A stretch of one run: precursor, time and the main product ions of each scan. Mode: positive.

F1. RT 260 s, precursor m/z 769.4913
157.0808: 3 | 157.1185: 3 | 196.0825: 3
217.0935: 2 | 263.0863: 2 | 283.1804: 3
311.0765: 3 | 349.0000: 2 | 403.1364: 2
503.3110: 2 | 548.8048: 3 | 620.2363: 3
630.9263: 3 | 650.2094: 2 | 653.0242: 2
697.4091: 2 | 701.5842: 3 | 769.4912: 100

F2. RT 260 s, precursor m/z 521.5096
133.0856: 22 | 207.0525: 14 | 232.0078: 14
257.0906: 15 | 353.0649: 16 | 395.4794: 23
417.4326: 16 | 474.7983: 15 | 477.3793: 16
483.4099: 14 | 498.4890: 35 | 499.0003: 17
507.4987: 100 | 507.6912: 18 | 510.6223: 13
510.7159: 17 | 517.5020: 15 | 519.0047: 25

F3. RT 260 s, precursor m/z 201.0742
175.1095: 6 | 182.0340: 7 | 194.9921: 14
198.0987: 9 | 201.0721: 100

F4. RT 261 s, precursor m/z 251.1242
147.1112: 1 | 180.9438: 3 | 198.9146: 3
201.9257: 1 | 205.1198: 4 | 207.0656: 4
209.0171: 2 | 217.0899: 4 | 221.9238: 3
223.9214: 4 | 226.2143: 3 | 229.1644: 6
234.0649: 4 | 234.9504: 30 | 238.0264: 4
242.2206: 1 | 251.1257: 100

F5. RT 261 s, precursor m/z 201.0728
95.0871: 9 | 158.1192: 7 | 201.0704: 100

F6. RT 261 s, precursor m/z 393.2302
113.1300: 40 | 193.0964: 23 | 205.1039: 20
237.0758: 15 | 297.1569: 17 | 305.1235: 16
306.9738: 16 | 312.7142: 17 | 319.3654: 22
333.2679: 21 | 336.1928: 17 | 336.8879: 17
347.0019: 19 | 354.8971: 18 | 364.2194: 16
365.2293: 19 | 370.8697: 24 | 393.2304: 100

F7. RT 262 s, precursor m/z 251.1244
135.1001: 5 | 142.9986: 4 | 164.1293: 6
178.9229: 4 | 186.9400: 5 | 198.9261: 5
204.9108: 4 | 212.9185: 4 | 215.9439: 3
219.0943: 1 | 227.7477: 1 | 228.9606: 5
231.2468: 1 | 234.9497: 25 | 235.0941: 4
235.1171: 4 | 241.0671: 4 | 251.1242: 100

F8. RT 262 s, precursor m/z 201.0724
114.9599: 19 | 176.9823: 8 | 178.9588: 11
183.1450: 13 | 199.0868: 13 | 201.0724: 100

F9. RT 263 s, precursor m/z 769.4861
94.0721: 2 | 167.0811: 2 | 187.0698: 3
257.0777: 2 | 321.1188: 2 | 364.1319: 2
365.3149: 2 | 371.0252: 2 | 374.8395: 2
450.8418: 3 | 481.2161: 2 | 492.1637: 2
492.8914: 3 | 506.4864: 2 | 508.5175: 2
556.1467: 2 | 663.4693: 2 | 769.4933: 100

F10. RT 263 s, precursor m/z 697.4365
113.0620: 18 | 133.0908: 20 | 157.0775: 17
175.0891: 23 | 177.1140: 27 | 221.1439: 17
329.0308: 21 | 349.1720: 17 | 408.8554: 21
437.7519: 23 | 464.8777: 19 | 475.4367: 21
489.3011: 26 | 564.9893: 27 | 574.9612: 18
625.0845: 22 | 695.4163: 24 | 697.4400: 100

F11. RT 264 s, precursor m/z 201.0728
167.1097: 7 | 181.0899: 11 | 181.2001: 8
182.0855: 4 | 190.0912: 12 | 201.0732: 100

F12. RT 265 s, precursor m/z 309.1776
155.0422: 9 | 164.0255: 2 | 189.0390: 6
217.0301: 7 | 235.1700: 6 | 246.8757: 10
260.9078: 8 | 266.0859: 2 | 266.9524: 7
272.0199: 7 | 274.9123: 7 | 279.0028: 10
286.9647: 10 | 289.9197: 12 | 291.1584: 5
306.9951: 6 | 307.1829: 4 | 309.1772: 100

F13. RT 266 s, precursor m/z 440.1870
158.9899: 14 | 186.9910: 39 | 199.0953: 14
217.1007: 13 | 233.0023: 14 | 251.1377: 13
263.1648: 14 | 267.8427: 16 | 275.0183: 16
275.9935: 14 | 289.9944: 18 | 308.0039: 12
367.0233: 16 | 396.8838: 15 | 409.0473: 14
415.0030: 14 | 431.1839: 26 | 440.1897: 100

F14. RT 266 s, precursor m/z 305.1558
123.1324: 10 | 147.0816: 8 | 173.0508: 8
183.0307: 6 | 195.1411: 7 | 209.0701: 12
211.0686: 9 | 237.0583: 5 | 241.1149: 9
248.9394: 8 | 251.0922: 10 | 254.0543: 13
297.1824: 3 | 305.1581: 100

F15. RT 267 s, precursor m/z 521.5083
226.2172: 34 | 228.9158: 31 | 232.0896: 24
290.9226: 23 | 321.9318: 50 | 370.9059: 28
390.3661: 25 | 411.9366: 25 | 433.9879: 44
451.4899: 42 | 477.3007: 27 | 478.2568: 46
482.8325: 34 | 498.4943: 100 | 507.5018: 92
512.2077: 24 | 516.9961: 29 | 519.3328: 26

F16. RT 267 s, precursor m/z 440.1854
118.0932: 71 | 129.1008: 74 | 208.9939: 62
242.9053: 67 | 280.8475: 82 | 298.1468: 57
302.1771: 68 | 302.8224: 100 | 311.0422: 74
314.0983: 57 | 349.2510: 82 | 382.1525: 62
383.2105: 61 | 399.9434: 74 | 402.0906: 86
405.8385: 91 | 406.1924: 72 | 422.9807: 59

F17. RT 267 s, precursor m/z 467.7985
89.0624: 30 | 103.0755: 100 | 104.0792: 30
117.0922: 57 | 121.0879: 28 | 145.0846: 31
147.1013: 62 | 162.1223: 29 | 193.0467: 32
209.1552: 36 | 214.9412: 28 | 250.1011: 39
272.1431: 33 | 315.8545: 44 | 335.1821: 33
336.2218: 28 | 458.9531: 31 | 467.8000: 56

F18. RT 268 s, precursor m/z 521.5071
103.0794: 26 | 177.1131: 21 | 191.1285: 20
338.8430: 21 | 341.0257: 25 | 438.7164: 21
456.7891: 20 | 460.6978: 21 | 479.8120: 20
498.4898: 49 | 503.7885: 23 | 504.7581: 26
507.4979: 100 | 507.9978: 59 | 508.5063: 38
509.4929: 37 | 511.9965: 19 | 519.9779: 21

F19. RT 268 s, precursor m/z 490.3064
97.0622: 63 | 103.0726: 55 | 117.0951: 62
133.0839: 82 | 224.1378: 69 | 246.1492: 62
277.0931: 56 | 361.1953: 76 | 366.3119: 75
373.3773: 62 | 407.2245: 67 | 420.9456: 61
442.2232: 91 | 447.8279: 63 | 464.8678: 66
469.3177: 63 | 488.2867: 100 | 488.3260: 87

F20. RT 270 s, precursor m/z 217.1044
159.0238: 6 | 174.0519: 7 | 176.0812: 8
186.0426: 11 | 193.0885: 8 | 198.0560: 10
200.9231: 6 | 201.0421: 9 | 217.1051: 100

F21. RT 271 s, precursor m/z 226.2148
113.9602: 3 | 119.0080: 7 | 186.8108: 14
188.9657: 7 | 190.9438: 6 | 191.1710: 8
205.0258: 9 | 226.2159: 100

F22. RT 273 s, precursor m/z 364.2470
142.0462: 4 | 150.0429: 3 | 226.2153: 100
227.2169: 20 | 256.1563: 4 | 264.1627: 4
300.1824: 10 | 309.2502: 4 | 318.1891: 3
327.2334: 5 | 327.2652: 5 | 339.1939: 5
339.2292: 5 | 345.2739: 64 | 346.2777: 13
355.2280: 3 | 357.2397: 23 | 358.2519: 5

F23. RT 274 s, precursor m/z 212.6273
85.1009: 24 | 114.0233: 24 | 121.0683: 24
132.0338: 23 | 175.1470: 31 | 192.1149: 31
193.9538: 21 | 193.9784: 21 | 201.1199: 60
201.9595: 10 | 210.1260: 100 | 210.8714: 5
211.0408: 23

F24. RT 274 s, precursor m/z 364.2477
89.0639: 25 | 114.0536: 18 | 147.1087: 18
152.0762: 20 | 161.1253: 19 | 167.0867: 17
173.1330: 18 | 175.0774: 16 | 206.0337: 16
226.2165: 38 | 260.8909: 19 | 267.1400: 16
273.8216: 21 | 321.1324: 18 | 342.6839: 27
345.2711: 100 | 347.9318: 22 | 348.2588: 47

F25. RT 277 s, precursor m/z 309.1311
228.9131: 13 | 275.2076: 7 | 290.9003: 24
305.1691: 11 | 309.1299: 100

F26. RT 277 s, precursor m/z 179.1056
100.0053: 81 | 121.0992: 69 | 126.0304: 100
134.0583: 74 | 168.0990: 99

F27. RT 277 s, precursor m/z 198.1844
174.9746: 19 | 176.9759: 24 | 198.1823: 100

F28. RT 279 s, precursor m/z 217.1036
91.0311: 2 | 151.0310: 5 | 157.0787: 7
170.0431: 31 | 192.9949: 6 | 199.1664: 1
209.1370: 27 | 217.1030: 100

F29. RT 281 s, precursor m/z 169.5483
95.0883: 69 | 107.0867: 100 | 111.1211: 60
113.9867: 59 | 119.0743: 85 | 144.0247: 67
156.9476: 93

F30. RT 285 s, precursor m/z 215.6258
100.9864: 26 | 113.9623: 39 | 139.0504: 24
180.1709: 100 | 181.0311: 21 | 190.0397: 27
198.1892: 37

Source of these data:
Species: Homo sapiens
MS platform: maXis
Sample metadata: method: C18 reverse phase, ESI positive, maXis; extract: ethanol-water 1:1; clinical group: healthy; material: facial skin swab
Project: Shiseido skin samples
Keywords: skin, beauty products
